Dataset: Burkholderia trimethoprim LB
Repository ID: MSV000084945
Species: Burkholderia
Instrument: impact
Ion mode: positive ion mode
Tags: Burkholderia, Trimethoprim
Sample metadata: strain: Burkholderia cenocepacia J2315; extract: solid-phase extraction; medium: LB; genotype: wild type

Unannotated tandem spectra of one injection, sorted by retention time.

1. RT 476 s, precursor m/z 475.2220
S > 30 %: 70.069 / 110.077 / 199.036 / 223.169 / 229.168 / 261.023
M 5–30 %: 178.145 / 183.161 / 212.008 / 227.033 / 245.998 / 251.165 / 262.025 / 263.019 / 461.315
W ≤ 5 %: 86.100

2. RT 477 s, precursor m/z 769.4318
S > 30 %: 245.128
M 5–30 %: 70.069 / 86.101 / 116.076 / 183.160 / 211.157 / 227.116 / 229.168 / 230.127 / 244.143 / 246.131 / 296.213 / 308.072 / 326.229 / 344.203 / 455.293 / 583.360 / 607.455 / 710.463 / 711.469 / 767.004 / 767.493

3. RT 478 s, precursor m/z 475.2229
S > 30 %: 70.069 / 110.077 / 223.168 / 229.168 / 261.023
M 5–30 %: 86.102 / 178.145 / 183.161 / 199.036 / 212.009 / 227.033 / 230.171 / 245.998 / 251.166 / 262.025 / 263.018
W ≤ 5 %: 116.078 / 461.317

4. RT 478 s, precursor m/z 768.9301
S > 30 %: 245.128
M 5–30 %: 70.069 / 86.102 / 101.077 / 183.159 / 211.156 / 215.151 / 227.116 / 229.168 / 230.126 / 244.144 / 246.131 / 310.231 / 344.201 / 583.356 / 710.466 / 711.471 / 767.153
W ≤ 5 %: 342.202 / 472.319 / 607.454 / 766.822

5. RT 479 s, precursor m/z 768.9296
S > 30 %: 245.127
M 5–30 %: 70.069 / 86.102 / 101.076 / 211.156 / 227.116 / 229.168 / 230.127 / 244.144 / 246.130 / 344.201 / 455.294 / 583.357 / 710.465 / 711.471 / 766.819 / 767.155
W ≤ 5 %: 155.091 / 183.160 / 310.232 / 342.201 / 741.456

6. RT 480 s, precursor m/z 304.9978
S > 30 %: 203.012 / 231.010 / 243.982 / 259.006 / 287.003
M 5–30 %: 170.032 / 183.004 / 200.962 / 209.008 / 211.001 / 215.986 / 228.957 / 233.007 / 240.982 / 241.990 / 242.975 / 244.986 / 257.014 / 271.978 / 273.967 / 288.006 / 288.996

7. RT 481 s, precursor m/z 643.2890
S > 30 %: 245.127 / 261.022
M 5–30 %: 70.069 / 199.036 / 227.033 / 246.131 / 342.201 / 455.293
W ≤ 5 %: 84.049 / 86.101 / 101.077 / 120.087 / 227.116 / 229.167 / 247.133 / 262.026 / 263.019 / 344.202 / 355.184 / 427.296 / 472.319 / 583.358

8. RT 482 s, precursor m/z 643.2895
S > 30 %: 245.127 / 261.022
M 5–30 %: 70.069 / 199.036 / 227.033 / 246.131 / 262.026 / 263.019 / 342.201 / 455.292
W ≤ 5 %: 84.049 / 86.101 / 101.076 / 120.088 / 148.069 / 209.104 / 217.147 / 343.204 / 373.193 / 427.296 / 472.320 / 583.359

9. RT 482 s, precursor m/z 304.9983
S > 30 %: 203.013 / 231.010 / 243.982 / 259.007 / 287.003
M 5–30 %: 155.008 / 170.032 / 183.004 / 200.961 / 209.007 / 211.002 / 215.986 / 228.958 / 232.012 / 233.006 / 242.977 / 256.006 / 257.013 / 271.978 / 273.965 / 288.006 / 288.998

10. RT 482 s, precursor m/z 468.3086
S > 30 %: 70.033 / 379.281
M 5–30 %: 70.069 / 90.060 / 95.091 / 110.077 / 116.077 / 121.107 / 159.086 / 264.247 / 282.259 / 307.293 / 316.246 / 317.250 / 333.273 / 351.286 / 380.285
W ≤ 5 %: 109.107

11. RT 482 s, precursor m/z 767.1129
S > 30 %: 245.127
M 5–30 %: 70.069 / 86.101 / 101.076 / 227.116 / 229.168 / 246.131 / 344.201 / 455.292 / 583.360 / 710.463 / 711.466
W ≤ 5 %: 148.069 / 183.160 / 211.156 / 228.148 / 244.143 / 302.167 / 310.231 / 342.201 / 512.318 / 584.361

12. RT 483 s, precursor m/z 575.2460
S > 30 %: 229.168 / 261.023
M 5–30 %: 70.069 / 136.084 / 155.090 / 199.036 / 212.009 / 217.146 / 227.033 / 230.172 / 235.158 / 245.143 / 245.998 / 262.025 / 263.019 / 263.154 / 286.192 / 383.252
W ≤ 5 %: 116.077 / 183.160 / 384.256 / 399.226

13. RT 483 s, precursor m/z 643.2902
S > 30 %: 245.127 / 261.022
M 5–30 %: 70.069 / 227.033 / 246.131 / 263.019 / 342.201 / 455.292
W ≤ 5 %: 84.049 / 86.101 / 101.077 / 120.087 / 148.069 / 199.036 / 209.104 / 247.132 / 262.025 / 343.204 / 355.183 / 427.296 / 472.319 / 583.358

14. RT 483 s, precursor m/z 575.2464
S > 30 %: 229.168 / 261.022
M 5–30 %: 70.069 / 155.090 / 199.036 / 212.008 / 217.146 / 227.033 / 230.171 / 235.158 / 245.143 / 262.025 / 263.018 / 263.154 / 286.193 / 383.251 / 384.253
W ≤ 5 %: 120.088 / 127.095 / 136.083 / 183.159 / 245.998

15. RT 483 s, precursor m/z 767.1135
S > 30 %: 245.128
M 5–30 %: 70.069 / 86.101 / 101.077 / 228.147 / 229.168 / 246.131 / 261.022 / 310.231 / 342.202 / 344.202 / 455.292 / 583.359 / 710.464 / 711.469
W ≤ 5 %: 183.160 / 211.157 / 227.115 / 230.127 / 244.143 / 584.364 / 611.394

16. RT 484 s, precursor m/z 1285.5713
S > 30 %: 261.023 / 827.478 / 828.481
M 5–30 %: 245.127 / 342.203 / 373.193 / 455.294 / 583.359 / 584.361 / 653.440 / 781.506 / 782.510 / 829.483 / 1025.626 / 1026.627
W ≤ 5 %: 199.157 / 262.025 / 263.020 / 332.101 / 355.182 / 459.173 / 926.550

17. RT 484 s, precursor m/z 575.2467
S > 30 %: 229.168 / 261.022
M 5–30 %: 70.069 / 136.084 / 155.090 / 199.036 / 212.009 / 217.147 / 227.032 / 230.171 / 235.158 / 245.142 / 245.999 / 262.026 / 263.019 / 263.155 / 286.193 / 383.251
W ≤ 5 %: 127.094 / 183.160 / 252.149 / 384.253

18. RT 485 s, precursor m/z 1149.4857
S > 30 %: 383.251
M 5–30 %: 217.146 / 229.168 / 245.142 / 261.022 / 263.154 / 344.202 / 360.212 / 384.255 / 399.226 / 627.386 / 628.389 / 889.534
W ≤ 5 %: 262.025 / 263.018 / 286.193 / 385.257 / 479.295 / 507.291 / 530.328 / 790.458 / 890.534

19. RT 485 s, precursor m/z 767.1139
S > 30 %: 229.168 / 245.127
M 5–30 %: 70.069 / 72.085 / 86.101 / 101.076 / 183.160 / 211.156 / 227.115 / 228.148 / 230.127 / 230.171 / 246.130 / 261.023 / 263.019 / 342.201 / 344.203 / 455.290 / 583.358 / 710.465 / 711.470 / 765.344

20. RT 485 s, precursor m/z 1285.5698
S > 30 %: 261.022 / 827.478 / 828.480
M 5–30 %: 245.127 / 342.202 / 373.195 / 455.292 / 583.357 / 584.360 / 653.442 / 781.506 / 782.509 / 829.484 / 1025.627 / 1026.629
W ≤ 5 %: 229.167 / 262.025 / 263.018 / 332.100 / 344.200 / 1027.632 / 1041.521

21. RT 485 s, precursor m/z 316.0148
S > 30 %: 222.017 / 223.024 / 270.024
M 5–30 %: 70.069 / 194.020 / 251.022 / 269.033 / 298.019

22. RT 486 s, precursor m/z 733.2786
S > 30 %: 229.168 / 261.022
M 5–30 %: 70.069 / 199.036 / 217.147 / 227.033 / 230.171 / 245.143 / 262.025 / 263.019
W ≤ 5 %: 86.101 / 120.087 / 183.160 / 212.008 / 213.015 / 214.023 / 218.150 / 228.037 / 245.999 / 330.083 / 376.246 / 473.304

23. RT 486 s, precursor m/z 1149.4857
S > 30 %: 383.251
M 5–30 %: 217.146 / 229.168 / 245.142 / 261.022 / 263.154 / 286.193 / 344.203 / 360.213 / 384.254 / 627.386 / 628.390 / 889.534
W ≤ 5 %: 227.116 / 235.157 / 262.026 / 263.019 / 399.225 / 507.290 / 530.327 / 790.457 / 890.537

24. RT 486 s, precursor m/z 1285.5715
S > 30 %: 261.023 / 827.478 / 828.481
M 5–30 %: 229.168 / 245.127 / 263.019 / 342.201 / 344.202 / 455.292 / 459.173 / 583.358 / 584.363 / 781.508 / 782.506 / 829.487 / 1025.625 / 1026.632
W ≤ 5 %: 199.156 / 440.275

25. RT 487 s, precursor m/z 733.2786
S > 30 %: 229.168 / 261.022
M 5–30 %: 70.069 / 199.036 / 217.146 / 227.032 / 230.171 / 245.143 / 262.025 / 263.018
W ≤ 5 %: 120.088 / 183.160 / 212.008 / 213.015 / 214.023 / 218.150 / 228.036 / 245.998 / 246.145 / 330.083 / 376.245 / 473.303

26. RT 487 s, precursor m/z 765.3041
S > 30 %: 229.168 / 261.022
M 5–30 %: 70.069 / 136.084 / 199.036 / 227.032 / 230.172 / 245.128 / 249.174 / 262.025 / 263.018 / 505.331
W ≤ 5 %: 86.101 / 183.159 / 212.008 / 213.014 / 227.116 / 228.147 / 245.999 / 342.202 / 344.202 / 537.185

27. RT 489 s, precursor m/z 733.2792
S > 30 %: 229.168 / 261.022
M 5–30 %: 70.069 / 199.036 / 217.146 / 227.033 / 230.171 / 245.143 / 262.026 / 263.019
W ≤ 5 %: 120.088 / 183.160 / 212.009 / 213.016 / 214.024 / 218.149 / 228.035 / 245.998 / 246.145 / 330.084 / 376.246 / 473.303

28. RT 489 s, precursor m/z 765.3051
S > 30 %: 229.168 / 261.022
M 5–30 %: 70.069 / 136.083 / 199.036 / 227.033 / 230.171 / 249.174 / 262.025 / 263.019 / 505.331
W ≤ 5 %: 86.101 / 183.160 / 212.009 / 213.015 / 230.127 / 245.128 / 245.998 / 277.171 / 344.202 / 506.335 / 537.186

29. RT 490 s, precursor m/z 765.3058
S > 30 %: 229.168 / 261.022
M 5–30 %: 70.069 / 136.084 / 199.036 / 227.033 / 230.171 / 249.174 / 262.025 / 263.019 / 505.332
W ≤ 5 %: 86.101 / 183.160 / 212.008 / 213.016 / 214.024 / 228.037 / 245.128 / 245.998 / 250.177 / 277.171 / 537.188

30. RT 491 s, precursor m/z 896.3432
S > 30 %: 233.142 / 261.022 / 261.139 / 376.208
M 5–30 %: 70.069 / 116.077 / 120.088 / 199.036 / 227.032 / 233.178 / 234.146 / 261.174 / 262.025 / 262.142 / 263.019 / 279.150 / 358.233 / 377.213
W ≤ 5 %: 136.083 / 211.156 / 344.203 / 636.377

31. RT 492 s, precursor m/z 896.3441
S > 30 %: 233.142 / 261.022 / 261.138 / 376.208
M 5–30 %: 70.069 / 116.077 / 199.036 / 227.033 / 233.177 / 234.145 / 261.174 / 262.025 / 262.142 / 263.019 / 279.150 / 358.233 / 377.211
W ≤ 5 %: 120.087 / 136.084 / 211.157 / 344.204 / 636.377

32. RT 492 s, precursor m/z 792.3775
S > 30 %: 229.168 / 245.127
M 5–30 %: 70.069 / 86.101 / 101.076 / 116.077 / 183.160 / 230.126 / 230.172 / 244.143 / 246.130 / 261.022 / 302.167 / 353.157 / 496.341 / 790.342
W ≤ 5 %: 583.354

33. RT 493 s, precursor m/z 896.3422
S > 30 %: 233.142 / 261.022 / 261.138 / 376.209
M 5–30 %: 70.069 / 116.077 / 199.036 / 227.032 / 233.178 / 234.145 / 261.174 / 262.025 / 262.141 / 263.019 / 279.150 / 358.233 / 377.211
W ≤ 5 %: 120.088 / 136.084 / 211.157 / 344.203 / 636.375

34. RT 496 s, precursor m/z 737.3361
S > 30 %: 230.127 / 261.022
M 5–30 %: 70.069 / 116.077 / 136.084 / 145.105 / 183.160 / 211.155 / 214.134 / 229.168 / 231.130 / 244.143 / 245.139 / 262.025 / 263.017 / 337.242 / 344.201 / 365.240 / 382.317 / 594.357
W ≤ 5 %: 86.101 / 212.114

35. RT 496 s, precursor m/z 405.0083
S > 30 %: 286.973
M 5–30 %: 235.026 / 252.983 / 253.990 / 254.997 / 268.007 / 271.949 / 287.976 / 288.972 / 301.997 / 303.002
W ≤ 5 %: 224.035 / 326.057

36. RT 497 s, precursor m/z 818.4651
S > 30 %: 227.116 / 344.201
M 5–30 %: 70.069 / 86.102 / 101.076 / 155.090 / 199.118 / 211.156 / 217.146 / 229.130 / 229.168 / 244.143 / 245.129 / 247.142 / 261.022 / 310.230 / 345.204 / 360.212 / 583.356 / 611.391 / 710.464 / 711.469

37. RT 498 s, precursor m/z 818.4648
S > 30 %: 227.116 / 344.202 / 710.465
M 5–30 %: 70.069 / 183.159 / 199.118 / 211.155 / 229.130 / 229.168 / 230.126 / 244.144 / 245.129 / 247.143 / 261.023 / 302.166 / 310.230 / 345.204 / 360.212 / 455.292 / 583.358 / 611.388 / 711.468

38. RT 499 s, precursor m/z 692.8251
S > 30 %: 229.169 / 245.127 / 261.022
M 5–30 %: 70.069 / 86.101 / 101.077 / 116.077 / 183.159 / 230.127 / 244.142 / 246.132 / 263.021 / 342.202 / 344.201
W ≤ 5 %: 72.085 / 227.031 / 583.355

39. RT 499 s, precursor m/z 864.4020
S > 30 %: 244.143 / 284.093 / 312.089 / 397.184 / 425.181
M 5–30 %: 70.069 / 147.084 / 169.143 / 227.115 / 229.169 / 230.127 / 245.145 / 285.096 / 344.201 / 398.187 / 426.183 / 427.179 / 440.276 / 522.240 / 621.313
W ≤ 5 %: 261.022 / 593.315

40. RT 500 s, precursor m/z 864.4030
S > 30 %: 244.143 / 284.094 / 397.185 / 425.179
M 5–30 %: 70.069 / 147.084 / 169.142 / 211.156 / 227.115 / 229.167 / 230.127 / 245.144 / 285.095 / 312.090 / 326.225 / 344.202 / 398.188 / 426.184 / 440.277 / 522.239 / 621.312 / 622.318

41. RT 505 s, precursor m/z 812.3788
S > 30 %: 211.156 / 229.168 / 261.023
M 5–30 %: 70.069 / 86.102 / 183.159 / 227.032 / 230.170 / 245.129 / 262.025 / 263.019 / 324.247 / 360.212 / 552.407
W ≤ 5 %: 199.036 / 212.160 / 230.126 / 244.142 / 263.155 / 342.258 / 439.315 / 553.411

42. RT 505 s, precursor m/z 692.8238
S > 30 %: 227.115 / 261.022 / 344.201
M 5–30 %: 70.069 / 86.101 / 199.036 / 199.119 / 227.032 / 229.131 / 229.168 / 262.025 / 263.019 / 342.201 / 345.204 / 455.292 / 583.357
W ≤ 5 %: 101.076 / 120.087 / 245.136 / 247.143 / 472.319 / 584.361

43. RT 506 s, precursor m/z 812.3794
S > 30 %: 211.156 / 229.168 / 261.022
M 5–30 %: 70.069 / 86.101 / 183.159 / 199.036 / 212.159 / 227.032 / 230.171 / 262.025 / 263.020 / 324.246 / 360.214 / 552.407
W ≤ 5 %: 244.145 / 245.130 / 263.155 / 326.225 / 342.259 / 439.315 / 553.411

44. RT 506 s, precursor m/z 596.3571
S > 30 %: 70.033 / 128.078 / 145.105 / 197.103
M 5–30 %: 70.069 / 74.028 / 82.070 / 84.048 / 84.085 / 95.091 / 109.108 / 116.077 / 129.080 / 130.094 / 229.168 / 261.022 / 388.268 / 400.293

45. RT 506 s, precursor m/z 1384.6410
S > 30 %: 926.550 / 927.553 / 1124.698
M 5–30 %: 261.022 / 342.201 / 344.201 / 459.170 / 472.268 / 583.360 / 584.362 / 781.506 / 782.511 / 928.556 / 1041.515 / 1125.701 / 1126.700
W ≤ 5 %: 229.168 / 455.292

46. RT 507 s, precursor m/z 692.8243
S > 30 %: 261.022 / 344.201
M 5–30 %: 70.069 / 101.077 / 199.036 / 199.119 / 227.033 / 227.115 / 229.132 / 262.025 / 263.019 / 342.201 / 345.204 / 455.291 / 583.357
W ≤ 5 %: 86.101 / 245.140 / 247.143 / 427.295 / 456.295 / 472.319 / 584.360

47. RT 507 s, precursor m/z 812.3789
S > 30 %: 211.156 / 229.168 / 261.022
M 5–30 %: 70.069 / 86.101 / 183.159 / 199.035 / 227.033 / 230.171 / 262.024 / 324.247 / 552.406
W ≤ 5 %: 212.008 / 212.160 / 215.150 / 244.142 / 245.128 / 263.019 / 263.154 / 342.259 / 360.213 / 439.318

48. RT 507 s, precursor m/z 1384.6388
S > 30 %: 926.550 / 927.552 / 1124.698
M 5–30 %: 261.022 / 332.102 / 344.201 / 455.289 / 459.172 / 472.268 / 583.357 / 584.366 / 781.505 / 782.509 / 928.555 / 1125.700 / 1126.701
W ≤ 5 %: 262.023 / 342.202 / 456.292 / 653.436 / 1041.521 / 1042.524

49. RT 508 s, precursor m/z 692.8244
S > 30 %: 261.022 / 344.201
M 5–30 %: 70.069 / 101.077 / 199.036 / 199.119 / 227.032 / 227.116 / 229.132 / 262.025 / 263.019 / 342.201 / 345.205 / 455.291 / 472.319 / 583.357
W ≤ 5 %: 86.101 / 247.143 / 326.190 / 427.295 / 555.362 / 584.361

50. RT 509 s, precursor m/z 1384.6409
S > 30 %: 926.550 / 927.553 / 1124.697
M 5–30 %: 261.022 / 342.201 / 344.201 / 455.291 / 459.171 / 472.268 / 583.357 / 584.363 / 653.436 / 781.505 / 782.507 / 928.557 / 1041.523 / 1125.702 / 1126.703
W ≤ 5 %: 332.103 / 596.390 / 1042.520

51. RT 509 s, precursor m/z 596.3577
S > 30 %: 70.032 / 128.078 / 145.106 / 197.103
M 5–30 %: 70.068 / 74.028 / 82.070 / 84.048 / 86.101 / 95.091 / 109.108 / 116.077 / 127.095 / 183.158 / 229.168 / 244.142 / 261.022 / 319.245 / 348.274 / 388.271 / 400.292

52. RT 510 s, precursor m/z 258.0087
S > 30 %: 210.016
M 5–30 %: 181.012 / 182.019 / 209.007 / 211.020 / 242.998

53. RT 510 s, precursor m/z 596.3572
S > 30 %: 70.033 / 128.078 / 145.105
M 5–30 %: 70.069 / 74.028 / 82.069 / 84.049 / 95.090 / 109.107 / 116.077 / 127.094 / 129.080 / 197.103 / 229.168 / 261.024 / 287.214 / 319.245 / 330.263 / 348.272 / 388.271 / 400.292
W ≤ 5 %: 356.243

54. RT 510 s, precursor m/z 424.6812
S > 30 %: 116.077 / 199.036 / 261.022
M 5–30 %: 70.069 / 95.066 / 122.078 / 183.159 / 211.157 / 212.008 / 213.015 / 227.033 / 235.168 / 245.999 / 262.025 / 263.019 / 263.165 / 264.168 / 326.226
W ≤ 5 %: 86.101 / 200.039 / 214.022 / 228.034

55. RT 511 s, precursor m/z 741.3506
S > 30 %: 245.127
M 5–30 %: 70.069 / 86.101 / 101.077 / 229.169 / 246.131 / 261.022 / 296.214
W ≤ 5 %: 84.049 / 148.069 / 197.141 / 230.127 / 242.161 / 247.133 / 342.201 / 344.202 / 376.683 / 395.289 / 455.294 / 583.359 / 619.329 / 655.300

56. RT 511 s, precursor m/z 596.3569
S > 30 %: 70.033 / 128.078 / 145.106
M 5–30 %: 70.069 / 74.028 / 82.070 / 84.049 / 95.090 / 116.076 / 127.093 / 197.103 / 229.167 / 244.144 / 245.129 / 261.022 / 400.294

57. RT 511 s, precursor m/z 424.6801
S > 30 %: 261.022
M 5–30 %: 70.069 / 95.066 / 116.077 / 122.078 / 183.159 / 199.035 / 211.156 / 212.008 / 213.015 / 227.032 / 235.168 / 245.998 / 262.025 / 263.018 / 263.165 / 326.225
W ≤ 5 %: 86.101 / 171.039 / 184.163 / 214.023 / 228.035

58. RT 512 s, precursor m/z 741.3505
S > 30 %: 245.127
M 5–30 %: 70.069 / 86.101 / 101.076 / 229.167 / 246.131 / 261.022 / 296.214
W ≤ 5 %: 148.069 / 197.140 / 209.104 / 227.114 / 230.127 / 242.163 / 342.201 / 355.183 / 376.685 / 395.290 / 455.291 / 583.356 / 619.329 / 655.302

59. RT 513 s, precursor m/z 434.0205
S > 30 %: 373.011 / 375.027 / 388.035
M 5–30 %: 374.014 / 389.040 / 401.007 / 416.031 / 419.020

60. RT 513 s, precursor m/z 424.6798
S > 30 %: 261.022
M 5–30 %: 70.069 / 95.065 / 116.077 / 122.078 / 183.160 / 199.036 / 211.156 / 212.008 / 213.014 / 227.032 / 235.168 / 245.998 / 262.025 / 263.019 / 263.166 / 326.226
W ≤ 5 %: 86.101 / 123.032 / 214.022 / 264.167 / 270.076

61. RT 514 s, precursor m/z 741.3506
S > 30 %: 245.127
M 5–30 %: 70.069 / 86.101 / 101.076 / 229.167 / 246.130 / 261.021 / 296.214 / 341.200
W ≤ 5 %: 84.049 / 197.140 / 209.104 / 230.127 / 244.143 / 342.201 / 344.203 / 376.684 / 395.289 / 455.291 / 583.358 / 619.330 / 655.304

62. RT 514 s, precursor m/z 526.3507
S > 30 %: 70.069 / 72.084 / 89.112 / 141.110 / 158.138
M 5–30 %: 70.032 / 98.066 / 110.077 / 116.078 / 230.042 / 261.022 / 263.216 / 494.070

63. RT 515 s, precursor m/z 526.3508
S > 30 %: 72.085 / 89.112 / 141.110
M 5–30 %: 70.033 / 70.069 / 98.065 / 99.097 / 115.093 / 116.077 / 158.138 / 261.022 / 263.216 / 494.068
